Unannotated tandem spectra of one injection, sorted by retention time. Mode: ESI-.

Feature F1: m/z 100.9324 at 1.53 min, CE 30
m/z	Int.
100.9324	999
73.0283	38
57.0334	27
59.0123	12
99.0725	8

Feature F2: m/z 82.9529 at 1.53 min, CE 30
m/z	Int.
82.9529	999
66.9579	79

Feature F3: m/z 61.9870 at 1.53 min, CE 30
m/z	Int.
61.9870	999

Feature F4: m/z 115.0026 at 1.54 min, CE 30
m/z	Int.
71.0126	999
115.0023	99

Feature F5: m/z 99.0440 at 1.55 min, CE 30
m/z	Int.
98.9381	999
98.9479	966
97.9302	523
98.9706	164
99.0076	143
98.9543	132

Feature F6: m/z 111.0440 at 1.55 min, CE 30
m/z	Int.
83.0126	999
69.9732	626
90.9424	616
54.9470	579

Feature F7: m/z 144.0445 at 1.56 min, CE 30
m/z	Int.
144.0446	999
102.9001	6

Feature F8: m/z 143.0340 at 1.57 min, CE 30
m/z	Int.
118.3373	999
120.6050	721
88.5200	702
75.5555	690
119.5112	651
62.8918	621
53.3710	599

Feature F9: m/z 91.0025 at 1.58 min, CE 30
m/z	Int.
77.7159	999
75.6571	982
85.0971	964

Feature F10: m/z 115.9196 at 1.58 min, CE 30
m/z	Int.
115.9193	999
72.0161	339
99.9249	227
89.0132	221
77.0865	136

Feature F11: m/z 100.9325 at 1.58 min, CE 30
m/z	Int.
100.9325	999
73.0282	21
59.0124	13

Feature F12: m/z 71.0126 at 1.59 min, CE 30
m/z	Int.
71.0126	999
53.0020	69
62.5299	17

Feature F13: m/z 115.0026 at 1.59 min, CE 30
m/z	Int.
71.0126	999
115.0027	88

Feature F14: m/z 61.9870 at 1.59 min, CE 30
m/z	Int.
61.9870	999

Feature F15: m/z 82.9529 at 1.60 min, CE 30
m/z	Int.
82.9529	999
66.9580	74

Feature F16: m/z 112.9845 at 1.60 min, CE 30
m/z	Int.
68.9945	999
85.0284	60
63.0555	35
97.9256	34

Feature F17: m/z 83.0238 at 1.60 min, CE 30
m/z	Int.
83.0239	999
66.9579	407

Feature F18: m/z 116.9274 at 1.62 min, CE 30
m/z	Int.
116.9275	999
99.9246	151
73.0282	17
59.0125	12

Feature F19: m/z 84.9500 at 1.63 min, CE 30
m/z	Int.
84.9500	999
68.9550	67

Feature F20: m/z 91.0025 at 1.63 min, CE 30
m/z	Int.
91.0292	999

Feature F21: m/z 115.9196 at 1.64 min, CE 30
m/z	Int.
72.0159	999
115.9194	960
71.0126	267
99.9254	155
80.9120	123

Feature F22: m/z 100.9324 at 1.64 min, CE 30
m/z	Int.
100.9324	999
59.0124	49
73.0282	45

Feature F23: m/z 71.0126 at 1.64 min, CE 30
m/z	Int.
71.0126	999
68.9551	27
53.0021	26
68.1128	24
63.0593	23
65.9693	22
50.4589	19

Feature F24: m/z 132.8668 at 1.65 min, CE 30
m/z	Int.
132.8669	999
115.0026	12
71.0125	10

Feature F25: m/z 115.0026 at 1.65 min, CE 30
m/z	Int.
71.0126	999
115.0027	92

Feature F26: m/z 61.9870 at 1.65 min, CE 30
m/z	Int.
61.9870	999

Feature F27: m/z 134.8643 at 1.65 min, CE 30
m/z	Int.
134.8643	999
134.8954	13
134.8393	12

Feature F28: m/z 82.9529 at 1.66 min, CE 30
m/z	Int.
82.9529	999
66.9580	79

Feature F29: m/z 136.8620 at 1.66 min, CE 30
m/z	Int.
136.8618	999
93.0446	33
93.0338	14

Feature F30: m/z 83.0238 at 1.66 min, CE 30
m/z	Int.
83.0239	999
66.9580	672

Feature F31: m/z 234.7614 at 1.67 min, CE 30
m/z	Int.
134.8643	999
136.8618	471
234.7614	305
132.8669	177

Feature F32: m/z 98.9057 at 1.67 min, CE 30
m/z	Int.
98.9056	999
98.8853	5

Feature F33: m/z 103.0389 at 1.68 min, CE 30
m/z	Int.
73.0282	999
103.0389	135

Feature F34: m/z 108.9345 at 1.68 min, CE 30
m/z	Int.
64.9445	999
95.9266	131
94.9185	64

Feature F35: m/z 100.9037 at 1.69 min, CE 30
m/z	Int.
100.9034	999
73.0282	17

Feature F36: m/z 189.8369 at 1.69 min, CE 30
m/z	Int.
125.8988	999
123.9011	622
189.8369	92

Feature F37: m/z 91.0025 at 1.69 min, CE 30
m/z	Int.
74.2823	999
64.1668	991
57.7237	968
57.0705	935

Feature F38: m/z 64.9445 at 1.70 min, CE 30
m/z	Int.
64.9445	999
62.9288	253
57.6172	30

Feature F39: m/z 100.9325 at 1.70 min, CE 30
m/z	Int.
100.9324	999
73.0282	76
59.0125	59

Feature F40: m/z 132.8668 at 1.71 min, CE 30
m/z	Int.
132.8668	999
132.8420	10
132.8996	5

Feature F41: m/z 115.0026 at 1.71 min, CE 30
m/z	Int.
71.0126	999
115.0027	91

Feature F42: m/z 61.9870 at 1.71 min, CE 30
m/z	Int.
61.9870	999

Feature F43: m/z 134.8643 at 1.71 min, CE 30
m/z	Int.
134.8644	999
134.8934	48

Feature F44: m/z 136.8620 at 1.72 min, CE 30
m/z	Int.
136.8618	999
93.0446	400
109.0285	10

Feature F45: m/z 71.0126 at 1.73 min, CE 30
m/z	Int.
71.0126	999

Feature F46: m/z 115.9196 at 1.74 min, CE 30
m/z	Int.
115.9198	999
72.0159	648
89.0138	125
60.0796	115

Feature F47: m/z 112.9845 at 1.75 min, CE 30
m/z	Int.
68.9944	999
105.4187	54
72.0635	52
110.8179	50
55.8317	45

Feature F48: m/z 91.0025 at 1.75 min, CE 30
m/z	Int.
52.3790	999
53.1740	825

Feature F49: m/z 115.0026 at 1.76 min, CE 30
m/z	Int.
71.0126	999
115.0026	96

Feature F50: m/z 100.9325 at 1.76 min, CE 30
m/z	Int.
100.9324	999
73.0281	29
59.0127	13
88.9638	7

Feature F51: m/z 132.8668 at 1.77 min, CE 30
m/z	Int.
132.8669	999
115.0026	24
71.0126	20

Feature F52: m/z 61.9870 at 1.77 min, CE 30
m/z	Int.
61.9870	999

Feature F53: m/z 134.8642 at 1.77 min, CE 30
m/z	Int.
134.8644	999
134.8936	210
134.8321	5

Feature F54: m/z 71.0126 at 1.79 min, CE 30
m/z	Int.
71.0126	999
53.0022	49

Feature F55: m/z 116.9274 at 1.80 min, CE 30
m/z	Int.
116.9275	999
99.9246	183
73.0282	27
71.0489	10

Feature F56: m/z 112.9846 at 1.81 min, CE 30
m/z	Int.
68.9945	999
70.6361	54
85.0280	52
53.9808	51
93.1354	50

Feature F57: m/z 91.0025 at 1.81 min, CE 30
m/z	Int.
53.3746	999
79.7221	947
56.6328	920
61.4735	909

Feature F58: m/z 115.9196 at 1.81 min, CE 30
m/z	Int.
115.9201	999
99.9244	170

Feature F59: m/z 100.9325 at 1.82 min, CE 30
m/z	Int.
100.9324	999
73.0283	18
68.9295	9
59.0126	9

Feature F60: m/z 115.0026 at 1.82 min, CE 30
m/z	Int.
71.0126	999
115.0027	132
54.7111	24

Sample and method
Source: Arabidopsis thaliana
MS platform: Thermo Q Exactive HF hybrid Orbitrap
This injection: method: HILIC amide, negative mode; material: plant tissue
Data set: Arabidopsis Nit1 knockout metabolomics
